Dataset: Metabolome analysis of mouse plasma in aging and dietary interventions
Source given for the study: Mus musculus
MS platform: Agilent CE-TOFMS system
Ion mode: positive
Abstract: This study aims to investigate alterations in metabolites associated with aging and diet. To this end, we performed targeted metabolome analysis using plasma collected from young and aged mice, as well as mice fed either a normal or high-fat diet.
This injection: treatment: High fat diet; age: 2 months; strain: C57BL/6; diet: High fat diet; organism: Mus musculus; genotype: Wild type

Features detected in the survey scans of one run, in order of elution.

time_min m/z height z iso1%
36.60 66.950 2.9e3 - -
36.62 387.610 4.2e3 2 48
36.62 151.061 3.0e3 - -
36.62 379.619 2.9e3 - -
36.63 398.113 7.0e3 - -
36.63 292.093 3.9e3 - -
36.63 219.036 3.9e3 - -
36.63 245.578 2.6e3 - -
36.64 282.594 3.6e3 - -
36.64 297.577 2.3e3 - -
36.67 385.283 3.6e3 - -
36.68 169.037 4.0e3 - -
36.69 66.254 7.4e3 - -
36.69 369.302 6.1e3 - -
36.69 136.103 2.2e3 - -
36.70 66.230 7.6e3 - -
36.70 385.292 3.4e3 - -
36.71 65.958 8.9e3 - -
36.71 183.211 2.7e3 - -
36.71 256.114 2.2e3 - -
36.72 66.974 3.1e3 - -
36.73 107.069 5.2e3 - -
36.73 297.245 5.2e3 - -
36.74 151.089 4.6e3 - -
36.74 68.019 3.6e3 - -
36.74 66.841 3.4e3 - -
36.74 377.330 3.3e3 - -
36.74 67.389 2.5e3 - -
36.75 385.299 2.7e3 - -
36.77 310.237 4.8e3 - -
36.78 179.074 2.8e3 - -
36.78 67.493 2.2e3 - -
36.79 66.277 7.4e3 - -
36.80 171.091 2.3e3 - -
36.81 251.109 2.2e3 - -
36.82 457.354 2.9e3 - -
36.84 64.016 3.2e3 - -
36.85 68.997 5.8e3 - -
36.85 64.980 2.6e3 - -
36.85 179.072 2.4e3 - -
36.85 67.536 2.2e3 - -
36.85 106.083 2.2e3 - -
36.87 269.058 7.1e3 - -
36.87 112.028 6.5e3 - -
36.87 161.032 5.8e3 - -
36.87 164.052 5.7e3 - -
36.87 253.078 5.6e3 - -
36.87 311.120 3.6e3 - -
36.87 163.026 3.3e3 - -
36.87 216.079 3.1e3 - -
36.87 327.100 2.8e3 - -
36.87 325.108 2.4e3 - -
36.87 119.071 2.2e3 - -
36.88 68.023 4.2e3 - -
36.88 221.063 3.9e3 - -
36.89 163.021 3.3e3 - -
36.90 65.991 9.1e3 - -
36.90 66.258 7.8e3 - -
36.91 133.041 7.4e3 - -
36.91 207.048 3.6e3 - -
36.94 66.757 4.0e3 - -
36.95 107.073 4.0e3 - -
36.98 209.047 8.1e3 - -
36.98 219.062 2.9e3 - -
36.99 425.220 7.3e3 - -
37.00 68.021 4.0e3 - -
37.01 195.038 7.4e3 - -
37.01 66.545 5.1e3 - -
37.03 66.390 6.2e3 - -
37.03 66.568 4.8e3 - -
37.03 67.294 2.9e3 - -
37.03 67.503 2.2e3 - -
37.04 66.029 8.5e3 - -
37.04 67.021 3.3e3 - -
37.04 66.993 3.2e3 - -
37.04 267.229 2.3e3 - -
37.05 75.047 9.0e3 - -
37.05 179.037 2.5e3 - -
37.07 66.889 3.3e3 - -
37.09 67.162 3.6e3 - -
37.09 457.353 2.8e3 - -
37.10 64.016 2.9e3 - -
37.10 67.304 2.7e3 - -
37.11 66.456 5.5e3 - -
37.12 112.028 2.8e3 - -
37.12 197.224 2.3e3 - -
37.13 153.031 5.8e3 - -
37.13 66.427 5.6e3 - -
37.13 182.033 2.5e3 - -
37.15 134.997 5.7e3 - -
37.15 163.019 3.7e3 - -
37.15 135.028 3.2e3 - -
37.15 134.039 2.5e3 - -
37.15 84.961 2.2e3 - -
37.17 68.996 5.4e3 - -
37.17 165.063 5.4e3 - -
37.17 153.008 5.2e3 - -
37.17 219.055 4.0e3 - -
37.17 162.991 3.9e3 - -
37.17 64.947 2.6e3 - -
37.17 84.077 2.3e3 - -
37.18 64.019 2.6e3 - -
37.18 101.017 2.2e3 - -
37.19 119.030 2.4e3 - -
37.21 66.700 4.3e3 - -
37.21 377.323 3.0e3 - -
37.23 68.016 4.5e3 - -
37.23 66.724 4.1e3 - -
37.23 67.205 3.1e3 - -
37.24 66.488 5.4e3 - -
37.24 125.079 2.2e3 - -
37.25 94.057 2.2e3 - -
37.27 66.917 3.4e3 - -
37.27 125.039 2.5e3 - -
37.28 66.029 8.7e3 - -
37.28 97.171 7.5e3 - -
37.28 66.409 6.0e3 - -
37.28 83.149 2.8e3 - -
37.30 175.136 2.3e3 - -
37.31 64.019 2.6e3 - -
37.31 103.074 2.2e3 - -
37.33 122.059 2.7e3 - -
37.33 197.224 2.3e3 - -
37.34 66.230 8.2e3 - -
37.34 66.446 5.7e3 - -
37.34 67.465 2.3e3 - -
37.35 116.996 4.3e3 - -
37.35 66.813 3.7e3 - -
37.37 179.029 2.3e3 - -
37.38 267.235 2.2e3 - -
37.38 197.229 2.2e3 - -
37.40 66.955 3.2e3 - -
37.42 425.220 7.3e3 - -
37.42 116.986 3.8e3 - -
37.43 153.036 4.7e3 - -
37.43 87.080 2.6e3 - -
37.48 68.022 4.3e3 - -
37.48 267.235 2.3e3 - -
37.49 369.296 3.8e3 - -
37.50 66.024 9.1e3 - -
37.51 174.993 5.3e3 - -
37.52 211.037 2.8e3 - -
37.52 219.048 2.6e3 - -
37.52 127.037 2.2e3 - -
37.53 377.323 3.1e3 - -
37.53 51.106 2.4e3 - -
37.54 64.900 2.3e3 - -
37.55 207.032 6.0e3 - -
37.57 66.296 7.0e3 - -
37.57 66.564 4.7e3 - -
37.57 377.330 3.0e3 - -
37.57 211.042 2.7e3 - -
37.57 67.356 2.5e3 - -
37.58 97.212 2.6e3 - -
37.59 75.078 6.2e3 - -
37.59 75.050 4.8e3 - -
37.59 187.038 2.8e3 - -
37.60 114.025 6.5e3 - -
37.61 135.007 4.4e3 - -
37.62 297.245 2.8e3 - -
37.62 267.235 2.4e3 - -
37.63 108.066 4.6e3 - -
37.63 109.051 3.2e3 - -
37.63 87.084 2.4e3 - -
37.64 425.213 8.4e3 1 27
37.64 203.054 6.1e3 - -
37.64 66.409 6.0e3 - -
37.64 249.089 4.4e3 - -
37.64 249.052 3.1e3 - -
37.65 265.027 6.2e3 - -
37.65 235.069 4.9e3 1 21
37.65 225.041 4.8e3 - -
37.65 83.150 2.7e3 - -
37.65 128.996 2.6e3 - -
37.65 156.037 2.5e3 - -
37.65 296.074 2.2e3 - -
37.67 66.484 5.3e3 - -
37.67 251.047 5.1e3 - -
37.67 66.832 3.6e3 - -
37.67 177.059 3.1e3 - -
37.67 66.992 3.1e3 - -
37.67 131.032 3.0e3 - -
37.67 123.067 2.9e3 - -
37.68 223.041 4.5e3 - -
37.68 64.975 2.6e3 - -
37.69 75.075 5.5e3 - -
37.69 192.052 2.7e3 - -
37.70 66.305 7.3e3 - -
37.70 77.062 2.8e3 - -
37.70 211.042 2.8e3 - -
37.70 67.503 2.3e3 - -
37.71 63.045 5.4e3 - -
37.72 75.079 5.3e3 - -
37.72 67.026 3.5e3 - -
37.73 75.049 4.0e3 - -
37.74 191.039 7.0e3 - -
37.74 297.239 3.0e3 - -
37.77 66.648 4.2e3 - -
37.77 87.084 2.2e3 - -
37.77 64.868 2.2e3 - -
